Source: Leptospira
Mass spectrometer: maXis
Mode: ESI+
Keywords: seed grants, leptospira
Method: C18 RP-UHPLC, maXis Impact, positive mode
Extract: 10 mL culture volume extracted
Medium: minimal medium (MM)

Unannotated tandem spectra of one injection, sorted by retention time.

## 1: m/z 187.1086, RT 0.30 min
Peak: 187.1084 / 516
Peak: 185.1313 / 160
Peak: 174.9863 / 122
Peak: 156.9771 / 133
Peak: 143.0826 / 221
Peak: 141.1039 / 91
Peak: 141.0664 / 60
Peak: 138.9625 / 57
Peak: 125.0715 / 1000
Peak: 120.9568 / 43
Peak: 107.0622 / 66
Peak: 97.0759 / 92
Peak: 97.0411 / 45
Peak: 81.0433 / 172

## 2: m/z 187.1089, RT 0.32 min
Peak: 187.1092 / 665
Peak: 185.1293 / 156
Peak: 185.0898 / 79
Peak: 176.9836 / 66
Peak: 174.9865 / 312
Peak: 156.9770 / 234
Peak: 143.0831 / 147
Peak: 141.1028 / 90
Peak: 141.0668 / 311
Peak: 138.9640 / 60
Peak: 125.0711 / 1000
Peak: 97.0741 / 80
Peak: 96.0691 / 75
Peak: 81.0440 / 184

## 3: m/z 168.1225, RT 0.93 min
Peak: 121.0855 / 128
Peak: 120.0806 / 1000
Peak: 105.0453 / 131
Peak: 104.0553 / 49
Peak: 103.0540 / 785
Peak: 95.0481 / 68
Peak: 93.0706 / 121
Peak: 91.0564 / 96
Peak: 79.0546 / 94

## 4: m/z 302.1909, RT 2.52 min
Peak: 302.1899 / 268
Peak: 263.9061 / 41
Peak: 164.9804 / 46
Peak: 128.1051 / 145
Peak: 124.1175 / 52
Peak: 123.1147 / 390
Peak: 103.0920 / 52
Peak: 102.0891 / 1000
Peak: 101.0218 / 50
Peak: 84.0781 / 106
Peak: 81.0673 / 124

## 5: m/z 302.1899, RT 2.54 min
Peak: 302.1902 / 236
Peak: 164.9820 / 40
Peak: 128.1054 / 126
Peak: 124.1177 / 54
Peak: 123.1143 / 509
Peak: 116.9579 / 15
Peak: 103.0925 / 31
Peak: 102.0894 / 1000
Peak: 101.0209 / 33
Peak: 95.0841 / 54
Peak: 85.0623 / 25
Peak: 84.0791 / 79
Peak: 81.0682 / 151

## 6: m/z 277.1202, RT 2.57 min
Peak: 277.1212 / 365
Peak: 260.1154 / 129
Peak: 259.1098 / 1000
Peak: 203.9332 / 40
Peak: 113.9635 / 42

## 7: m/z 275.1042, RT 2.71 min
Peak: 275.1042 / 1000
Peak: 259.1109 / 198
Peak: 254.1199 / 43
Peak: 231.0770 / 89
Peak: 175.1140 / 81
Peak: 173.1273 / 65
Peak: 158.0875 / 89
Peak: 136.9260 / 42
Peak: 129.0987 / 326
Peak: 116.0676 / 42
Peak: 113.0673 / 51
Peak: 112.0834 / 44
Peak: 86.0941 / 86
Peak: 84.0786 / 247

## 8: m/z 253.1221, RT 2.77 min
Peak: 203.9326 / 35
Peak: 177.1063 / 29
Peak: 170.9084 / 32
Peak: 151.0958 / 30
Peak: 133.0833 / 306
Peak: 131.0692 / 27
Peak: 115.9585 / 29
Peak: 104.0406 / 51
Peak: 103.0362 / 1000
Peak: 89.0581 / 579
Peak: 87.0416 / 168
Peak: 69.0340 / 28

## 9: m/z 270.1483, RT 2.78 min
Peak: 207.1184 / 75
Peak: 177.1088 / 34
Peak: 163.0935 / 24
Peak: 147.0627 / 55
Peak: 133.0833 / 264
Peak: 131.0669 / 126
Peak: 121.0821 / 43
Peak: 119.0665 / 19
Peak: 104.0413 / 32
Peak: 103.0728 / 41
Peak: 103.0365 / 1000
Peak: 90.0599 / 20
Peak: 89.0574 / 398
Peak: 87.0419 / 279

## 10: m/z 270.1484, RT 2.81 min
Peak: 207.1205 / 97
Peak: 172.9470 / 42
Peak: 149.0117 / 46
Peak: 147.0669 / 47
Peak: 133.0821 / 176
Peak: 131.0670 / 93
Peak: 121.0833 / 53
Peak: 103.0364 / 1000
Peak: 89.0576 / 455
Peak: 87.0413 / 271

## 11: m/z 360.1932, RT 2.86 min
Peak: 360.1934 / 677
Peak: 343.1303 / 212
Peak: 173.1240 / 288
Peak: 133.0834 / 234
Peak: 129.0518 / 251
Peak: 128.1028 / 197
Peak: 123.1144 / 234
Peak: 103.0366 / 190
Peak: 102.0893 / 1000
Peak: 96.0426 / 173
Peak: 89.0560 / 186

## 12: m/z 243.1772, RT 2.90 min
Peak: 188.9200 / 78
Peak: 184.1671 / 24
Peak: 164.9804 / 24
Peak: 128.1042 / 62
Peak: 124.1179 / 34
Peak: 123.1137 / 375
Peak: 118.9387 / 24
Peak: 103.0931 / 85
Peak: 102.0883 / 1000
Peak: 95.0831 / 86
Peak: 85.0620 / 50
Peak: 84.0788 / 192
Peak: 81.0679 / 198
Peak: 79.0526 / 33
